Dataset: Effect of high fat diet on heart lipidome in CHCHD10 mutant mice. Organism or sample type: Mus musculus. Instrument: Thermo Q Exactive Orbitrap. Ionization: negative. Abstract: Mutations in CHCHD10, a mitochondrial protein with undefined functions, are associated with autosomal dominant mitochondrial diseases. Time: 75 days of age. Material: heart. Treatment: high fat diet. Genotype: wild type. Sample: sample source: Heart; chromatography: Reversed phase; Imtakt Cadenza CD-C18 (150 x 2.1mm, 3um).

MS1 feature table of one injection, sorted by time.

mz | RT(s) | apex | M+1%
298.9437 | 135 | 5.9e4 | -
598.2474 | 135 | 5.3e4 | 32
313.1204 | 137 | 1.1e5 | 21
659.3970 | 138 | 6.9e4 | 43
241.0736 | 141 | 4.8e4 | -
329.1153 | 143 | 1.4e5 | 21
341.1153 | 146 | 9.0e4 | 23
464.1838 | 148 | 4.8e4 | 28
497.1689 | 154 | 8.0e4 | 29
242.1769 | 155 | 1.3e5 | 15
498.2912 | 157 | 1.1e5 | 30
447.1357 | 159 | 9.7e4 | 22
329.2343 | 161 | 1.4e5 | 22
353.2344 | 162 | 1.1e5 | 22
476.1842 | 168 | 1.2e5 | 30
581.2424 | 191 | 1.2e5 | 35
785.4759 | 198 | 3.7e5 | 49
499.2607 | 198 | 1.7e5 | 32
464.2774 | 198 | 1.4e5 | 31
472.2231 | 198 | 1.1e5 | 33
488.2390 | 198 | 7.9e4 | 35
353.2343 | 204 | 6.6e4 | 25
329.0478 | 206 | 4.8e5 | 12
375.0534 | 206 | 1.8e5 | 14
392.0438 | 206 | 1.3e5 | 15
365.0245 | 206 | 9.9e4 | 11
581.2424 | 212 | 3.3e5 | 41
448.1755 | 225 | 1.6e5 | 21
431.1851 | 226 | 3.5e5 | 21
421.1565 | 226 | 1.3e5 | 20
311.2237 | 227 | 5.7e4 | 20
661.2782 | 231 | 6.1e4 | 35
350.1263 | 237 | 7.7e4 | 13
382.1316 | 237 | 5.7e4 | 20
269.2130 | 244 | 5.1e4 | 16
390.2410 | 248 | 6.2e4 | 28
581.2423 | 255 | 8.4e4 | 40
590.2519 | 258 | 8.8e4 | 26
610.3171 | 259 | 7.0e4 | 38
586.3166 | 265 | 6.0e4 | 32
739.2492 | 266 | 2.3e5 | 31
749.2483 | 266 | 1.3e5 | 38
755.2651 | 266 | 1.2e5 | 45
1239.5862 | 266 | 9.5e4 | 64
703.2513 | 266 | 8.1e4 | -
807.2370 | 266 | 7.3e4 | 34
817.2355 | 266 | 7.0e4 | 33
717.2585 | 266 | 4.9e4 | 22
771.2396 | 266 | 4.8e4 | -
295.2283 | 266 | 4.8e4 | -
704.2689 | 267 | 1.4e5 | 38
677.2480 | 267 | 5.6e4 | 27
719.2147 | 269 | 7.0e4 | 38
544.2690 | 270 | 2.9e5 | 31
431.1286 | 270 | 7.0e4 | 28
239.1656 | 270 | 6.5e4 | 20
430.1778 | 270 | 4.7e4 | 30
396.1467 | 271 | 2.2e5 | 20
379.1567 | 271 | 1.5e5 | -
522.2633 | 271 | 1.2e5 | 33
309.1749 | 274 | 9.5e4 | 19
663.2769 | 275 | 5.3e4 | 28
279.1641 | 276 | 9.6e4 | 15
555.2740 | 277 | 3.6e5 | 31
315.2546 | 278 | 4.7e4 | 19
645.3062 | 280 | 3.6e5 | 39
512.3004 | 282 | 8.1e4 | 26
570.2860 | 282 | 4.8e4 | 36
562.3165 | 285 | 1.8e5 | 30
421.2277 | 288 | 1.5e5 | 21
531.2742 | 290 | 1.2e5 | 25
317.2127 | 293 | 8.2e4 | 26
353.2011 | 293 | 5.6e4 | 20
563.2571 | 296 | 7.1e4 | 20
271.2282 | 298 | 1.2e5 | 19
474.2628 | 298 | 7.6e4 | -
460.3285 | 298 | 7.5e4 | 27
315.2542 | 298 | 7.4e4 | -
762.2810 | 298 | 7.2e4 | -
575.2610 | 298 | 6.5e4 | -
727.2970 | 298 | 5.9e4 | -
800.2771 | 299 | 1.4e5 | 49
761.2640 | 299 | 1.2e5 | -
816.2940 | 299 | 1.1e5 | 26
748.2661 | 299 | 6.0e4 | -
1074.6065 | 299 | 5.7e4 | 35
512.2995 | 300 | 3.2e5 | 29
810.2765 | 300 | 1.9e5 | 35
1231.6340 | 300 | 1.5e5 | 81
764.2819 | 300 | 1.5e5 | 57
826.2497 | 300 | 1.3e5 | 43
749.2784 | 300 | 1.1e5 | -
410.2372 | 300 | 1.0e5 | -
656.3579 | 300 | 9.1e4 | 23
1315.6381 | 300 | 9.1e4 | -
700.3467 | 300 | 6.9e4 | -
611.9275 | 300 | 6.8e4 | 142
894.2369 | 300 | 5.8e4 | 32
1237.6216 | 300 | 5.7e4 | -
206.9726 | 300 | 5.3e4 | -
832.2139 | 300 | 5.2e4 | -
1367.6016 | 300 | 5.2e4 | -
691.3416 | 300 | 4.7e4 | -
485.0691 | 302 | 4.2e5 | 23
748.3062 | 302 | 4.2e5 | 37
742.2893 | 302 | 4.2e5 | 34
732.2902 | 302 | 3.7e5 | 36
1247.6502 | 302 | 3.5e5 | 59
696.2924 | 302 | 3.4e5 | -
697.3104 | 302 | 2.7e5 | 31
758.2615 | 302 | 2.6e5 | 30
1196.6533 | 302 | 1.6e5 | 68
757.2559 | 302 | 1.2e5 | -
1264.6372 | 302 | 1.1e5 | 49
1169.6337 | 302 | 9.8e4 | 80
557.2888 | 302 | 8.9e4 | -
1309.6207 | 302 | 8.6e4 | -
825.2439 | 302 | 7.6e4 | -
699.3632 | 302 | 7.1e4 | -
784.2621 | 302 | 6.8e4 | -
832.2675 | 302 | 6.6e4 | -
799.2650 | 302 | 6.6e4 | -
726.3111 | 302 | 6.5e4 | -
1332.6186 | 302 | 6.0e4 | -
612.7283 | 302 | 5.8e4 | -
753.2596 | 302 | 5.3e4 | 42
327.2331 | 302 | 5.0e4 | -
1329.5996 | 302 | 4.9e4 | -
1263.6223 | 302 | 4.7e4 | -
670.2904 | 303 | 1.6e5 | 45
233.1547 | 303 | 1.4e5 | 21
713.3781 | 303 | 8.1e4 | -
1299.6192 | 303 | 7.7e4 | 117
397.2266 | 303 | 7.1e4 | -
794.2610 | 303 | 7.0e4 | -
878.2639 | 303 | 5.8e4 | -
722.2611 | 303 | 5.4e4 | -
728.3012 | 303 | 5.3e4 | -
539.3184 | 303 | 5.1e4 | -
701.3506 | 303 | 5.0e4 | -
878.5020 | 303 | 4.9e4 | -
738.2773 | 304 | 6.5e4 | -
652.3265 | 304 | 6.3e4 | -
241.1809 | 304 | 4.9e4 | -
386.2373 | 305 | 2.8e5 | 20
410.1621 | 309 | 2.4e5 | 19
570.2837 | 309 | 1.7e5 | -
892.5175 | 309 | 1.2e5 | 58
445.1441 | 309 | 6.8e4 | -
393.1720 | 310 | 2.0e5 | 24
1267.3375 | 310 | 1.2e5 | 194
740.2794 | 311 | 7.0e4 | -
653.3023 | 312 | 2.9e5 | 32
724.3058 | 312 | 1.8e5 | 41
1466.9724 | 312 | 1.6e5 | -
676.2266 | 312 | 1.1e5 | -
303.2329 | 312 | 1.0e5 | -
1223.6502 | 312 | 1.0e5 | -
872.4516 | 312 | 1.0e5 | -
1203.5851 | 312 | 8.8e4 | -
674.2070 | 312 | 7.1e4 | -
1071.5468 | 313 | 4.5e5 | 69
578.3021 | 313 | 4.4e5 | 31
1155.6635 | 313 | 3.6e5 | 91
850.4706 | 313 | 2.5e5 | 52
327.1801 | 313 | 2.0e5 | 24
672.2915 | 313 | 1.7e5 | -
624.2031 | 313 | 1.2e5 | -
734.2608 | 313 | 1.2e5 | -
523.9590 | 313 | 1.1e5 | -
646.2892 | 313 | 1.1e5 | -
736.2626 | 313 | 1.0e5 | -
1165.5878 | 313 | 1.0e5 | 42
711.2123 | 313 | 8.3e4 | -
733.2568 | 313 | 8.2e4 | -
1169.5208 | 313 | 8.1e4 | -
1187.5697 | 313 | 7.2e4 | -
640.3020 | 314 | 4.7e5 | 32
1131.6635 | 314 | 3.9e5 | 79
660.2536 | 314 | 3.4e5 | 34
1135.5978 | 314 | 2.8e5 | 74
644.2371 | 314 | 2.4e5 | 42
608.2386 | 314 | 2.3e5 | -
868.5181 | 314 | 2.1e5 | 54
327.2331 | 314 | 2.0e5 | -
1159.5982 | 314 | 1.8e5 | 69
665.2058 | 314 | 1.6e5 | -
708.2901 | 314 | 1.4e5 | 44
323.1897 | 314 | 1.4e5 | -
1592.8956 | 314 | 1.4e5 | 67
294.1796 | 314 | 8.4e4 | -
625.2058 | 314 | 8.2e4 | -
802.2485 | 314 | 8.2e4 | -
524.5890 | 314 | 7.7e4 | -
654.2369 | 316 | 3.0e5 | 44
718.2887 | 316 | 1.7e5 | 45
672.2090 | 316 | 1.4e5 | 33
640.3272 | 316 | 1.4e5 | -
722.2245 | 316 | 1.2e5 | 38
1152.5830 | 316 | 1.1e5 | -
1087.5195 | 316 | 1.0e5 | -
614.2479 | 316 | 8.9e4 | -
319.2279 | 317 | 3.7e5 | -
297.2435 | 317 | 2.5e5 | -
486.3437 | 317 | 2.4e5 | -
582.2370 | 317 | 1.4e5 | -
673.3091 | 317 | 1.3e5 | -
625.2310 | 317 | 8.4e4 | -
1073.5523 | 317 | 8.0e4 | -
712.2234 | 317 | 6.9e4 | -
786.2756 | 317 | 5.6e4 | -
298.1562 | 317 | 5.4e4 | -
523.9699 | 317 | 4.9e4 | -
660.2109 | 317 | 4.8e4 | -
611.3137 | 318 | 6.3e4 | -
738.1977 | 318 | 5.7e4 | -
571.2894 | 319 | 1.3e5 | -
677.2430 | 319 | 5.9e4 | -
478.2939 | 319 | 5.0e4 | -
1107.6649 | 320 | 1.6e5 | 59
241.1810 | 320 | 1.5e5 | -
684.2897 | 320 | 9.9e4 | -
279.2331 | 320 | 5.8e4 | -
606.3022 | 320 | 5.3e4 | -
291.1605 | 320 | 4.8e4 | -
581.3215 | 321 | 4.9e5 | 26
504.3098 | 321 | 4.6e5 | 31
616.3030 | 321 | 3.2e5 | 33
554.3024 | 321 | 2.3e5 | 44
700.3061 | 321 | 1.5e5 | 62
1083.6641 | 321 | 1.4e5 | 61
648.2919 | 321 | 1.4e5 | -
694.2893 | 321 | 1.1e5 | -
649.3113 | 321 | 9.3e4 | -
728.2406 | 321 | 7.3e4 | -
710.2610 | 321 | 6.9e4 | -
709.2551 | 321 | 5.5e4 | -
533.2884 | 323 | 2.3e5 | 32
1111.5992 | 323 | 1.7e5 | 56
844.5177 | 323 | 1.3e5 | 53
762.2762 | 323 | 7.9e4 | -
1128.5856 | 323 | 5.9e4 | 37
1179.5857 | 323 | 5.2e4 | -
583.2410 | 323 | 4.9e4 | -
682.3344 | 324 | 2.1e5 | 44
631.3371 | 324 | 1.8e5 | 21
557.2879 | 324 | 1.8e5 | 37
1094.6314 | 324 | 1.2e5 | -
669.2023 | 324 | 1.1e5 | -
554.3256 | 324 | 1.1e5 | 25
1175.6506 | 324 | 4.8e4 | -
654.3417 | 325 | 2.0e5 | 32
1069.6229 | 325 | 2.0e5 | 46
666.3181 | 325 | 9.3e4 | -
1021.6169 | 325 | 7.0e4 | -
1136.6008 | 325 | 6.4e4 | -
1025.5647 | 326 | 5.1e5 | 61
450.2630 | 326 | 4.9e5 | 17
585.2571 | 326 | 4.7e5 | 25
647.3206 | 326 | 4.0e5 | 36
1001.5651 | 326 | 3.2e5 | 53
1047.5465 | 326 | 2.2e5 | 61
433.2363 | 326 | 1.8e5 | 31
584.2385 | 326 | 1.7e5 | -
630.2364 | 326 | 1.6e5 | 29
596.3345 | 326 | 1.5e5 | -
1023.5470 | 326 | 1.2e5 | 63
303.2331 | 326 | 1.1e5 | 15
616.3265 | 326 | 1.0e5 | 39
558.2370 | 326 | 9.7e4 | -
604.3189 | 326 | 7.3e4 | -
503.3168 | 326 | 7.2e4 | -
826.4706 | 326 | 6.8e4 | -
1077.5594 | 326 | 6.3e4 | -
666.2091 | 326 | 5.8e4 | -
1145.5219 | 326 | 4.7e4 | -
538.2947 | 326 | 4.7e4 | -
598.2559 | 327 | 2.4e5 | 23
636.2537 | 327 | 2.0e5 | 43
620.2370 | 327 | 1.4e5 | -
620.2614 | 327 | 6.9e4 | -
698.2254 | 327 | 6.8e4 | -
601.2307 | 327 | 6.7e4 | -
645.2020 | 327 | 6.1e4 | -
600.2035 | 327 | 4.9e4 | -
652.2275 | 328 | 6.5e4 | -
367.2161 | 330 | 8.1e4 | -
653.3021 | 331 | 3.0e5 | 31
267.1967 | 331 | 1.8e5 | 20
464.1503 | 332 | 1.0e5 | 16
637.3298 | 332 | 8.7e4 | 39
574.2557 | 332 | 6.2e4 | -
566.3130 | 332 | 6.1e4 | -
301.2175 | 333 | 4.3e5 | 22
838.5612 | 333 | 3.3e5 | 63
995.6117 | 333 | 1.5e5 | 41
684.2900 | 333 | 1.4e5 | 41
460.1562 | 333 | 1.1e5 | 49
906.5487 | 333 | 1.1e5 | -
716.2809 | 333 | 9.5e4 | -
403.1904 | 333 | 7.6e4 | -
712.2622 | 333 | 7.5e4 | 53
265.1481 | 333 | 7.3e4 | -
545.2705 | 333 | 7.2e4 | -
639.2785 | 333 | 6.8e4 | -
717.2954 | 333 | 5.9e4 | -
842.4950 | 333 | 5.5e4 | -
661.4455 | 333 | 5.5e4 | -
844.5174 | 333 | 5.3e4 | -
439.1871 | 333 | 5.0e4 | -
446.0898 | 333 | 5.0e4 | -
207.1390 | 333 | 4.7e4 | -
377.1868 | 333 | 4.7e4 | -
554.3024 | 334 | 3.8e5 | 32
616.3032 | 334 | 3.7e5 | 34
1019.6118 | 334 | 2.8e5 | 56
1083.6644 | 334 | 2.8e5 | 72
700.3062 | 334 | 2.4e5 | 34
648.2927 | 334 | 1.5e5 | -
649.3113 | 334 | 1.5e5 | 28
404.2059 | 334 | 1.4e5 | 30
345.2436 | 334 | 1.4e5 | 10
694.2897 | 334 | 1.4e5 | 37
415.2257 | 334 | 1.3e5 | 35
355.2047 | 334 | 1.2e5 | 38
594.2827 | 334 | 9.0e4 | 39
622.2890 | 334 | 8.9e4 | -
1151.6520 | 334 | 8.7e4 | 63
709.2543 | 334 | 8.5e4 | 69
762.2767 | 334 | 8.0e4 | -
455.2034 | 334 | 7.8e4 | -
768.2933 | 334 | 7.2e4 | -
1100.6538 | 334 | 5.9e4 | -
608.3582 | 334 | 5.6e4 | -
611.2725 | 334 | 5.0e4 | -
1268.6724 | 334 | 5.0e4 | -
690.2772 | 334 | 4.8e4 | -
701.2804 | 334 | 4.7e4 | -
483.2734 | 335 | 2.9e5 | 29
630.3429 | 335 | 9.9e4 | -
454.1219 | 335 | 6.9e4 | -
546.2869 | 335 | 6.6e4 | -
444.0928 | 335 | 6.2e4 | -
1087.5989 | 335 | 6.1e4 | -
411.2424 | 335 | 5.9e4 | -
496.2689 | 335 | 5.8e4 | -
752.2771 | 335 | 5.2e4 | -
298.2470 | 335 | 5.2e4 | -
526.3153 | 337 | 1.9e5 | 26
858.5335 | 337 | 1.2e5 | 36
514.2945 | 337 | 8.1e4 | -
528.2736 | 338 | 4.2e5 | 26
567.2881 | 339 | 1.3e5 | 27
520.2704 | 339 | 7.6e4 | -
407.1878 | 340 | 2.5e5 | 23
424.1781 | 340 | 2.3e5 | 23
658.3351 | 340 | 1.2e5 | 35
475.1753 | 340 | 7.2e4 | -
607.3386 | 340 | 7.1e4 | -
559.3045 | 340 | 5.4e4 | 34
459.1604 | 340 | 4.8e4 | -
362.2376 | 341 | 2.7e5 | 19
784.9947 | 341 | 9.9e4 | -
665.2929 | 341 | 8.9e4 | -
623.3206 | 341 | 7.5e4 | 30
726.3225 | 341 | 5.1e4 | 17
682.3348 | 342 | 3.3e5 | 34
801.9852 | 342 | 2.2e5 | 15
631.3373 | 342 | 1.9e5 | 36
554.3250 | 342 | 1.0e5 | 24
750.3222 | 342 | 9.9e4 | 35
666.3202 | 342 | 9.1e4 | 39
604.3189 | 342 | 8.3e4 | -
606.3430 | 342 | 6.3e4 | -
908.5494 | 342 | 5.6e4 | 41
698.3088 | 342 | 5.1e4 | -
544.2664 | 344 | 3.5e5 | 29
577.2766 | 344 | 2.0e5 | 22
561.2572 | 344 | 1.2e5 | 34
612.2541 | 344 | 1.2e5 | 29
574.2565 | 344 | 6.8e4 | -
594.2645 | 344 | 6.0e4 | -
629.2472 | 344 | 5.7e4 | -
645.2645 | 344 | 5.3e4 | -
560.2402 | 344 | 4.7e4 | -
640.3631 | 345 | 2.2e5 | 39
522.2841 | 345 | 1.1e5 | 21
337.2059 | 345 | 7.7e4 | -
596.2387 | 345 | 6.4e4 | -
529.3322 | 345 | 5.1e4 | -
321.2438 | 346 | 1.6e5 | 20
878.5933 | 346 | 1.3e5 | -
643.3199 | 346 | 1.2e5 | 30
804.5776 | 346 | 1.1e5 | -
855.5967 | 346 | 1.1e5 | 34
554.2876 | 346 | 1.0e5 | 37
830.5934 | 346 | 9.0e4 | 40
826.5618 | 346 | 8.7e4 | -
885.5514 | 346 | 8.6e4 | 51
307.1952 | 346 | 6.8e4 | -
